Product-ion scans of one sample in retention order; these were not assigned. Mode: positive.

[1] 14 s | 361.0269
162.0761/100, 175.1192/43, 180.0864/37, 189.0813/34, 144.0650/19, 138.0645/14,
173.0319/14, 275.0623/11, 161.0325/11, 143.0207/10, 203.0412/9, 190.0831/9,
155.0188/9, 263.0577/8

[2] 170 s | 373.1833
373.1835/100, 177.0555/6, 371.1617/5, 203.0567/5

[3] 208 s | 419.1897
419.1895/100, 202.1085/14, 307.1078/8, 145.0508/6, 203.1126/4, 325.1172/3,
123.1163/3, 273.1360/3, 115.0400/3, 417.2412/2, 289.0884/2, 85.0301/2,
216.1265/2, 201.0104/2

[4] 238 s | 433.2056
433.2046/100, 216.1225/18, 159.0647/7, 217.1225/6, 321.1264/6, 303.0541/6,
287.1280/6, 163.0724/5

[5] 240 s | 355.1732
355.1725/100, 216.1232/75, 202.1085/57, 143.0949/42, 159.0665/42, 145.0507/26,
123.1163/19, 115.0408/16, 99.0439/15, 217.1271/10, 250.1512/9, 324.2140/9,
81.0710/8, 102.0953/6

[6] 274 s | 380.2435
186.1497/100, 98.0609/19, 168.1367/16, 137.0602/16, 187.1535/6, 216.1234/4,
87.0424/4, 100.1143/4, 202.1082/3

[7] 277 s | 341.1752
137.0613/100, 163.0756/51, 339.1810/38, 131.0497/28, 177.0899/21, 145.0666/11,
138.0646/11, 217.1209/10, 151.0732/9, 191.1086/7, 157.0656/7, 178.0963/7,
175.0742/6, 117.0718/6

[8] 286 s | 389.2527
207.1030/100, 175.0763/29, 389.2496/27, 137.0597/22, 193.0854/13, 147.0815/12,
208.1059/12, 192.0788/9, 131.0486/7, 163.0739/7, 167.0727/7, 146.0698/6,
176.0835/5, 119.0864/5

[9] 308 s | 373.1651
123.0445/100, 149.0591/37, 163.0739/19, 131.0506/15, 137.0591/11, 203.1062/11,
124.0482/7, 145.0663/7, 161.0599/5, 164.0773/4

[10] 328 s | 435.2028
259.1701/100, 189.0917/32, 137.0600/30, 260.1736/20, 299.1506/4, 175.0773/4,
190.0964/4

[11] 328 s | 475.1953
457.1855/100, 475.1937/68, 458.1859/39, 167.0703/11, 137.0605/11, 202.1077/5

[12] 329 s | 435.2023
259.1706/100, 189.0915/33, 137.0607/24, 260.1729/16, 163.0751/5, 175.0769/4,
190.0943/4, 299.1470/4

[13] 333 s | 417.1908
137.0602/100, 153.0542/88, 179.0698/79, 163.0767/27, 147.0413/19, 131.0496/12,
193.0869/11, 161.0605/11, 138.0654/11, 177.0911/9, 176.0838/9, 180.0712/8,
154.0587/7, 138.0351/5

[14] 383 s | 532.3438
532.3414/100, 338.2112/21, 339.2133/4, 353.1983/2

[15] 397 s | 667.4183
622.0290/100, 345.2038/23, 623.0302/17, 346.2101/5, 624.0338/3

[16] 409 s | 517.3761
184.0736/100, 270.1835/75, 104.1078/17, 271.1871/14, 185.0780/6, 502.3228/4,
125.0017/4, 337.2744/4, 86.0991/4, 189.1126/3, 258.1136/3

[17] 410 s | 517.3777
184.0743/100, 104.1085/19, 270.1840/16, 258.1111/5, 124.9992/5, 337.2747/4,
105.1127/4, 86.0966/4

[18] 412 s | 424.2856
424.2845/100, 274.2176/15, 137.0578/7, 131.0039/5, 275.2195/5, 338.1794/4,
138.0642/4

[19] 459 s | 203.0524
147.0453/100, 174.0910/16, 131.0484/13, 175.0390/7, 148.0504/6, 129.0350/6,
105.0710/5, 145.0909/5

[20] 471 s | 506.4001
506.3991/100, 422.3048/12, 368.2559/9, 354.2447/7, 420.3650/5, 203.0539/4,
137.0627/3, 380.2547/3, 336.2770/3, 369.2661/2, 423.3142/2, 504.3680/2

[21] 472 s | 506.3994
506.3967/100, 422.3030/11, 368.2648/11, 504.3834/8, 420.3626/6, 137.0618/6,
354.2403/5, 423.3103/4, 394.2815/4

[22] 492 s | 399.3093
399.3086/100, 175.0169/11, 231.0799/8, 109.1011/4

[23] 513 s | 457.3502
457.3516/100, 454.3340/20, 455.3392/12, 318.2802/5, 137.0615/5, 455.2829/2

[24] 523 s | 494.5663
494.5670/100, 203.0554/11, 492.3127/10

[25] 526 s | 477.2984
477.2982/100, 338.2887/17, 392.3343/15, 281.1177/13, 420.3631/10, 350.2855/9,
203.0521/7, 229.1564/6

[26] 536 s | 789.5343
184.0737/100, 789.5327/77, 605.5497/34, 603.5349/26, 604.5367/14, 606.5500/12,
786.6041/9, 185.0787/8, 310.2823/7, 787.6038/5, 339.2869/4, 309.2833/4,
125.0016/3

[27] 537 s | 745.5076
745.5078/100, 184.0735/26, 603.5345/9, 310.2827/4, 309.2783/4, 605.5469/3,
604.5384/2, 606.5512/2, 575.5083/2, 185.0802/2, 311.2950/1, 265.2550/1,
339.3005/1, 603.4789/1

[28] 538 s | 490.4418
490.4411/100, 406.3455/11, 488.4229/9, 420.3664/7, 352.3008/7, 350.2856/6,
353.3092/6, 392.3261/4, 338.2872/4, 407.3450/4, 352.2760/3

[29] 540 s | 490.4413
490.4418/100, 406.3498/11, 338.2838/10, 378.3155/9, 352.3006/7, 420.3696/5,
282.2233/4, 488.4222/4, 350.2839/3

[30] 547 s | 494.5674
494.5660/100, 137.0610/11, 362.1882/5, 306.1237/5, 492.5609/4, 147.1172/4,
492.4480/4, 418.2536/4, 491.4531/3, 203.0502/3

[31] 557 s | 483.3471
137.0602/100, 480.5530/24, 481.5550/10, 138.0654/10, 135.1205/9, 277.2188/4,
109.1016/3, 483.3482/3

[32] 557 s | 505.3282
505.3310/100, 281.1126/7, 203.0550/7, 309.1143/5

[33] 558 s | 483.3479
137.0607/100, 480.5521/18, 481.5587/10, 135.1185/7, 138.0663/5, 107.0890/4

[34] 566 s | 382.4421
382.4420/100, 203.0541/12, 184.0727/5, 236.2399/4

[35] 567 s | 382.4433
382.4411/100, 203.0544/16, 184.0815/4

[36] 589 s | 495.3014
495.3000/100, 492.5553/18, 184.0765/12, 242.2837/12, 270.3174/9, 85.1037/9,
493.5543/7

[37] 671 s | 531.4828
531.4839/100, 365.1061/35, 203.0529/34, 529.4084/12, 185.0460/6, 381.8010/5,
336.8010/4

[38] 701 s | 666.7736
666.7675/100, 203.0523/20, 481.3107/12

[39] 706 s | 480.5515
480.5515/100, 135.0029/5, 132.9893/5

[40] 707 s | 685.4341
685.4360/100, 203.0518/5

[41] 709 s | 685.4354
685.4364/100, 203.0551/1

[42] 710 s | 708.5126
607.3918/100, 551.3289/98, 495.2655/90, 663.4538/79, 608.3963/44, 664.4567/42,
552.3304/33, 496.2692/27, 439.2037/15, 553.3317/10, 665.4641/8, 609.3945/7,
203.0515/5, 440.2036/5

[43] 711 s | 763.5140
101.0719/100, 184.0705/15, 102.0753/5, 552.0412/5, 438.2845/5

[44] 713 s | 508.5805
508.5812/100, 203.0533/20, 506.5755/6, 135.0022/5

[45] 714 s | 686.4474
686.4452/100, 203.0562/6, 683.4386/5, 475.2814/5, 649.4098/5, 671.1024/5,
423.2649/4

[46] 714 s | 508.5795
508.5829/100, 203.0528/22, 506.5696/5

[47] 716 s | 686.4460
686.4522/100, 683.4509/8, 671.4603/7, 671.1130/5

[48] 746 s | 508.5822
508.5818/100, 203.0522/13, 135.0034/8, 506.5636/6, 200.9756/4

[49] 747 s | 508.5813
508.5849/100, 203.0509/14, 135.0036/10, 506.5671/6, 200.9764/4, 158.9623/4

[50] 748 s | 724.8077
724.8110/100, 685.4350/35, 475.2911/13, 365.1033/13, 394.2409/12, 510.3237/12,
568.3815/12, 709.8153/10, 721.0898/10

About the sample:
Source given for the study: food metagenome
MS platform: maXis
Material: Tea_leaf_presweetened_with_sugar
Method: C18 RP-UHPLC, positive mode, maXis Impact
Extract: ethanol
Data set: GFOP - Food - Plate8 normalLQ
Keywords: Global FoodOmics, GFOP, food, beverage, liquid, metabolome
